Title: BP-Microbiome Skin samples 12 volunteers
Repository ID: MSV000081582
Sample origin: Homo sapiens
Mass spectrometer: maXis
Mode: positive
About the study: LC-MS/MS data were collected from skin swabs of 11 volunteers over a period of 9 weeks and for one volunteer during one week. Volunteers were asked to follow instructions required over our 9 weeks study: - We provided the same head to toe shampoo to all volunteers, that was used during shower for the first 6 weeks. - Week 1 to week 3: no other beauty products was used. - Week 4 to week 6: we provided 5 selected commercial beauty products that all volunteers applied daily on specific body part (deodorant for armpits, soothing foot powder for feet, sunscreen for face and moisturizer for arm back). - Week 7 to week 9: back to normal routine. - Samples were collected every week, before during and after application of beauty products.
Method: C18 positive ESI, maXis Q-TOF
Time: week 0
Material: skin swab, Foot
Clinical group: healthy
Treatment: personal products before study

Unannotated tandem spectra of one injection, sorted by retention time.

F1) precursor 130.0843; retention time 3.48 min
[83.0869;24 / 89.9647;33 / 99.0108;41 / 110.0200;31 / 111.0189;42 / 118.0451;100 / 130.0863;55]

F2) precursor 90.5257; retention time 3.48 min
[79.0227;41 / 88.0232;100]

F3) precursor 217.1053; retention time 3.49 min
[111.0462;34 / 135.0812;27 / 154.0661;21 / 158.0294;36 / 165.1244;23 / 175.8956;3 / 177.9793;23 / 192.9527;27 / 194.9793;29 / 199.0081;24 / 199.0811;21 / 200.1061;28 / 201.1057;34 / 201.1282;9 / 202.1133;22 / 215.0893;33 / 217.1036;100]

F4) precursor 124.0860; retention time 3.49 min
[80.0563;54 / 82.0266;61 / 83.0597;48 / 97.0231;16 / 100.0322;56 / 103.0246;52 / 105.0033;33 / 106.0735;54 / 106.9824;39 / 124.0870;100]

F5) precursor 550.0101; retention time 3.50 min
[94.9799;58 / 113.9622;50 / 115.9658;52 / 133.9708;63 / 135.0027;36 / 172.0961;44 / 184.9630;58 / 191.0658;38 / 247.9264;50 / 252.2196;40 / 274.9449;36 / 285.0635;48 / 293.2096;49 / 311.1493;37 / 320.9168;49 / 354.0516;56 / 384.0505;49 / 433.9387;49 / 448.2334;38 / 470.9745;53 / 491.5946;48 / 496.0430;51 / 526.0046;42 / 526.9888;100 / 530.4912;54 / 536.9943;50 / 538.5063;67 / 538.9862;52]

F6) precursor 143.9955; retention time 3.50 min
[84.9571;54 / 100.0302;63 / 102.0354;100 / 104.0076;56 / 109.0360;51 / 113.0325;34 / 120.0224;71 / 121.9571;74 / 122.0175;62 / 125.9842;50]

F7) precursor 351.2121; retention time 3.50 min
[87.0451;37 / 103.0408;44 / 109.0671;22 / 140.1367;36 / 151.0779;44 / 173.1277;29 / 173.1618;48 / 220.9361;40 / 228.8567;33 / 239.0082;33 / 241.8440;30 / 279.0806;30 / 291.1674;24 / 306.1551;44 / 307.1228;37 / 312.1845;44 / 328.8748;41 / 333.2369;13 / 335.2321;22 / 335.2576;34 / 347.1989;42 / 351.2148;100]

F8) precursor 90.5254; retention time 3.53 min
[78.9803;39 / 79.4244;65 / 80.8283;38 / 88.0227;88 / 88.8590;22 / 90.5240;100]

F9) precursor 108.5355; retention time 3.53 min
[77.9958;82 / 96.0134;100 / 96.9428;28]

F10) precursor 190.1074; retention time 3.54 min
[87.0451;55 / 105.0359;50 / 107.0852;36 / 125.0599;56 / 125.0977;36 / 125.9976;52 / 130.0279;76 / 130.0891;93 / 136.9266;36 / 137.1011;26 / 148.0366;9 / 149.1052;54 / 171.0961;56 / 172.1013;27 / 187.0451;56 / 190.1051;100]

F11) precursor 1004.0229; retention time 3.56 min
[83.0198;29 / 172.0909;23 / 173.1356;48 / 317.1708;38 / 365.1948;23 / 389.1198;23 / 393.2285;25 / 442.4358;25 / 443.0800;35 / 480.2845;26 / 525.1022;26 / 557.6846;30 / 562.0967;26 / 596.0767;21 / 621.9284;29 / 652.8873;29 / 706.6180;33 / 733.7602;31 / 745.9858;28 / 790.3726;25 / 801.1506;32 / 894.1819;29 / 910.0640;30 / 911.5458;27 / 943.9952;100 / 944.6042;25 / 946.5848;24 / 963.1148;26]

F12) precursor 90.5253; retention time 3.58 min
[79.0192;64 / 88.0214;100]

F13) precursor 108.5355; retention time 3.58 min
[87.0005;40 / 90.9493;40 / 96.0114;100 / 98.0118;83]

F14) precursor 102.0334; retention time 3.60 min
[79.0157;5 / 88.0241;100 / 88.0644;8]

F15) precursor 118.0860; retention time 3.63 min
[95.0129;22 / 118.0866;100]

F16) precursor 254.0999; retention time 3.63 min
[101.0547;53 / 142.1015;31 / 163.1456;67 / 169.0869;54 / 170.0447;58 / 172.0959;63 / 173.1042;57 / 179.1056;48 / 181.0500;72 / 181.0877;78 / 193.8734;46 / 194.0727;54 / 195.1376;78 / 197.9132;27 / 212.0217;88 / 234.9261;72 / 237.1342;22 / 254.0985;100]

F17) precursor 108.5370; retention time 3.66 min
[87.0043;63 / 89.0072;58 / 89.9474;55 / 90.9532;53 / 96.0134;100]

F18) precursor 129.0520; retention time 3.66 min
[96.0212;90 / 96.0699;40 / 111.0504;100]

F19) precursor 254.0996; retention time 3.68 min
[116.9935;21 / 119.0885;28 / 123.1157;19 / 138.0992;20 / 159.0632;24 / 166.0864;24 / 171.9945;22 / 172.0971;100 / 173.9789;31 / 176.1146;21 / 181.1573;19 / 217.9560;32 / 219.1138;17 / 237.1495;24]

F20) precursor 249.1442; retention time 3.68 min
[133.1039;34 / 152.0618;30 / 154.0193;16 / 173.0990;22 / 173.1357;27 / 174.9873;30 / 180.9487;32 / 181.0075;18 / 190.9368;18 / 213.1027;36 / 231.9163;22 / 249.1428;100]

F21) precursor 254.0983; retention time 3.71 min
[97.0623;36 / 149.1320;37 / 163.0720;33 / 172.0969;52 / 172.1171;42 / 178.0696;47 / 190.9478;36 / 195.1015;27 / 207.0751;27 / 209.0795;30 / 212.0188;30 / 212.9925;45 / 217.0384;29 / 219.9268;21 / 236.1343;31 / 236.1832;32 / 237.2169;37 / 239.1497;31 / 254.0982;100]

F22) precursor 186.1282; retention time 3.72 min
[114.9555;28 / 133.9677;23 / 145.1006;30 / 145.1365;20 / 146.0288;57 / 146.1033;43 / 162.0075;24 / 163.1112;100 / 167.9463;27 / 169.9255;23 / 173.1461;52 / 181.1260;50]

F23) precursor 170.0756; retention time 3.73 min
[77.1101;5 / 86.0704;48 / 97.9928;100 / 100.9948;50 / 112.0414;43 / 116.1029;25 / 117.0322;44 / 125.1623;27 / 128.9535;39 / 151.1464;35 / 153.1239;30 / 162.0278;33 / 170.0773;37]

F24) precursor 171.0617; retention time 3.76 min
[87.0413;74 / 98.9930;47 / 118.9647;69 / 125.0932;55 / 128.0093;100 / 130.9635;41 / 131.9573;60 / 135.9629;71 / 146.0215;88 / 169.0842;66 / 171.0605;84]

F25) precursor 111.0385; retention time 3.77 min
[78.0011;75 / 79.0174;96 / 87.0024;81 / 88.0198;54 / 88.0364;11 / 96.0095;85 / 96.0270;29 / 97.0279;100 / 99.0135;40 / 100.1356;33]

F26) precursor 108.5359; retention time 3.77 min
[85.9690;88 / 87.0024;76 / 89.9605;100 / 90.9471;85 / 95.9842;20 / 98.0125;83]

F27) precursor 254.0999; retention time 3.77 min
[88.1185;36 / 107.0831;44 / 137.0196;45 / 152.9528;38 / 155.8999;21 / 164.1449;50 / 167.9128;39 / 172.0963;100 / 172.1195;19 / 173.0989;43 / 189.9381;34 / 195.0292;26 / 198.9352;40 / 213.9246;52 / 217.2140;45 / 231.9404;36 / 237.1830;56 / 239.1502;59 / 242.1006;65 / 244.7244;45 / 254.0980;95]

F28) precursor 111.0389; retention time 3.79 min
[79.0174;46 / 87.0080;100 / 88.0252;14 / 88.9284;50 / 90.8660;14 / 90.8906;14 / 96.0075;51 / 97.0270;40 / 97.9889;29 / 99.0168;33 / 100.0276;58 / 106.0255;61 / 108.8845;9 / 109.0401;15 / 111.0378;45]

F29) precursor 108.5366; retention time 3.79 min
[87.0061;100 / 87.1211;22 / 88.0215;76 / 89.9624;75 / 98.0105;69 / 103.1417;12]

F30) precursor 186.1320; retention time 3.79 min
[75.0261;43 / 84.9619;45 / 99.0603;29 / 109.0131;45 / 116.9526;35 / 117.9825;52 / 127.0934;87 / 128.0993;58 / 139.0727;32 / 145.1030;42 / 146.1032;37 / 163.1153;86 / 164.1119;23 / 169.1179;10 / 180.0219;34 / 181.1242;64 / 183.1238;41 / 184.0881;47 / 186.1346;100]

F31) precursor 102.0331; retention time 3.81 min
[79.0156;48 / 84.9619;37 / 88.0227;100]

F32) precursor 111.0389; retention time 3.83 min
[79.0157;26 / 86.9876;47 / 87.0039;79 / 88.0224;83 / 88.0364;43 / 89.0428;44 / 91.0062;10 / 97.0250;32 / 99.0148;100 / 100.0322;45 / 100.1216;31 / 102.8814;24 / 106.0387;27]

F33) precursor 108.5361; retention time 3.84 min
[87.0024;73 / 88.8909;14 / 89.9671;66 / 90.9455;84 / 96.0075;93 / 97.0231;40 / 98.0104;89 / 98.0167;84 / 98.0246;100]

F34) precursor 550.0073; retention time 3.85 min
[115.9572;45 / 151.8975;36 / 157.0861;38 / 185.9457;31 / 207.0235;28 / 213.0533;38 / 215.1359;40 / 217.0763;35 / 229.9255;56 / 239.1268;28 / 249.1132;35 / 267.1461;33 / 289.0275;34 / 299.0798;31 / 309.2026;30 / 345.9332;28 / 365.9055;30 / 408.2302;33 / 449.2440;30 / 451.9911;38 / 490.2776;35 / 498.4988;30 / 512.3213;38 / 526.9838;100 / 529.2693;38 / 529.9922;28 / 536.9989;34 / 540.9956;37]

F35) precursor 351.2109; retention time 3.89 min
[105.0340;24 / 115.0749;30 / 141.0065;3 / 191.1016;25 / 207.0265;39 / 211.1311;21 / 213.0244;22 / 226.1553;24 / 242.8623;14 / 253.2912;9 / 266.1854;17 / 311.1249;17 / 313.1338;13 / 329.1924;14 / 333.2008;25 / 337.2554;13 / 340.0503;13 / 340.1126;20 / 349.1576;16 / 349.1894;19 / 351.2097;100]

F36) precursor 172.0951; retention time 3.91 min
[83.0797;62 / 98.9713;89 / 102.9359;44 / 113.0600;89 / 130.9591;61 / 133.9263;77 / 134.0321;61 / 148.9794;76 / 152.0912;35 / 153.0956;68 / 154.9137;100 / 155.1077;64 / 155.9639;82 / 158.1669;86 / 162.0253;24 / 172.0948;85]

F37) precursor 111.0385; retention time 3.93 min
[79.0174;51 / 87.0154;45 / 88.0231;70 / 96.0109;71 / 97.0270;100 / 99.0148;54 / 100.0560;28 / 108.0212;33 / 108.9488;15]

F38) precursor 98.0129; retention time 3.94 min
[79.0156;27 / 87.1118;22 / 88.9152;27 / 96.0056;100 / 98.0144;46]

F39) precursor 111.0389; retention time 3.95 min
[79.0156;15 / 87.0034;69 / 88.0214;27 / 91.0289;14 / 97.0282;39 / 99.0120;100 / 100.0122;18 / 100.9388;13 / 111.0387;23]

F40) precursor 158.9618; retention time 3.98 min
[95.0865;51 / 113.0600;74 / 113.9613;44 / 115.9807;67 / 120.0448;26 / 135.0558;48 / 141.9603;100 / 149.9828;52]

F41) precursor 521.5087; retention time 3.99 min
[163.0744;38 / 213.1258;46 / 232.9133;30 / 245.1288;34 / 246.9155;46 / 247.9349;32 / 250.9080;43 / 302.0713;40 / 308.0048;39 / 315.1065;34 / 328.8712;44 / 337.1022;46 / 341.4224;43 / 360.2276;30 / 395.6802;48 / 405.9239;31 / 408.1940;34 / 437.0000;44 / 440.2141;30 / 442.0302;38 / 461.2727;37 / 486.1224;48 / 498.4852;75 / 499.0182;41 / 501.1476;35 / 503.2815;34 / 507.5005;100 / 519.2921;33]

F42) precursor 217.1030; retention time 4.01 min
[87.0432;31 / 97.0603;62 / 151.9416;51 / 153.1225;44 / 155.0695;25 / 172.9473;21 / 184.0152;22 / 184.0934;19 / 184.1905;20 / 194.9765;36 / 197.0360;68 / 197.9998;38 / 199.1315;100 / 199.1652;17 / 200.0977;20]

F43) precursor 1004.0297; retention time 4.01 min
[135.0050;23 / 181.0555;21 / 216.0027;21 / 342.1023;21 / 342.1317;27 / 501.1075;22 / 503.7811;27 / 543.9495;22 / 596.2319;23 / 619.2542;24 / 637.3314;31 / 643.9630;28 / 662.1798;22 / 704.2419;20 / 724.5595;20 / 731.2153;27 / 743.7938;32 / 751.1309;21 / 764.1865;27 / 782.8290;25 / 840.9694;22 / 902.9355;20 / 907.5588;22 / 931.8477;21 / 943.9905;100 / 945.0148;42 / 951.9438;28 / 968.3657;39]

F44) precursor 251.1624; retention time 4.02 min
[113.1001;31 / 142.9985;13 / 157.0288;13 / 157.1882;6 / 171.1091;17 / 188.0714;22 / 193.0824;28 / 198.0137;17 / 199.0753;10 / 204.9464;20 / 235.1545;15 / 249.1539;6 / 251.1584;100]

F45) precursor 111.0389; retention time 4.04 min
[79.0209;56 / 82.0230;34 / 87.0042;100 / 88.0270;59 / 94.0676;18 / 96.0056;33 / 97.0275;39 / 100.9108;20 / 102.0362;34]

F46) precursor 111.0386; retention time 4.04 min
[79.0174;23 / 82.0212;27 / 87.0022;27 / 88.0229;100 / 89.0202;15 / 91.0251;26 / 93.9289;6 / 96.0110;27 / 97.0280;66 / 97.9436;19 / 99.0147;27 / 102.0322;32]

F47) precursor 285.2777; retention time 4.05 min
[80.9481;34 / 85.0957;22 / 87.0450;28 / 94.0580;34 / 103.0730;52 / 125.0999;37 / 152.0739;29 / 153.1323;27 / 164.0965;39 / 176.1513;21 / 187.1659;23 / 190.9778;23 / 215.2029;45 / 239.2417;26 / 244.9358;22 / 248.1257;30 / 249.1413;25 / 249.1790;19 / 254.2029;21 / 264.0262;21 / 267.8515;38 / 268.1574;33 / 268.1802;12 / 272.9509;24 / 285.2749;100]

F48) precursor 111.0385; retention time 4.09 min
[79.0192;24 / 87.0025;100 / 88.0216;69 / 90.0058;27 / 96.0115;70 / 97.0134;43 / 97.0291;31 / 99.0122;71 / 111.0379;31]

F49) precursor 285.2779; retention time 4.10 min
[74.9297;32 / 104.0746;26 / 109.1045;34 / 121.9627;25 / 131.1093;38 / 156.1434;30 / 174.9610;34 / 183.0216;33 / 199.1401;43 / 205.2028;19 / 207.1324;23 / 214.1953;26 / 227.1249;31 / 242.2214;28 / 245.0201;25 / 247.2406;27 / 248.0352;21 / 258.7365;12 / 259.1459;26 / 259.2548;12 / 259.9658;8 / 262.9849;39 / 268.1512;41 / 270.2092;40 / 277.1547;34 / 280.0414;26 / 285.2737;100]

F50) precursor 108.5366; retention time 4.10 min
[88.0327;5 / 90.5876;5 / 97.0310;23 / 97.5153;21 / 98.0165;18 / 98.5117;100 / 100.1913;9]

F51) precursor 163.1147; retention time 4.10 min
[75.0295;50 / 81.0323;51 / 119.0429;53 / 127.0912;37 / 128.0904;100 / 130.0825;45 / 135.0467;36 / 137.0593;46 / 138.9837;48 / 140.0591;47 / 145.1078;29 / 149.0301;16 / 160.0702;66 / 160.1305;13 / 163.1143;94]
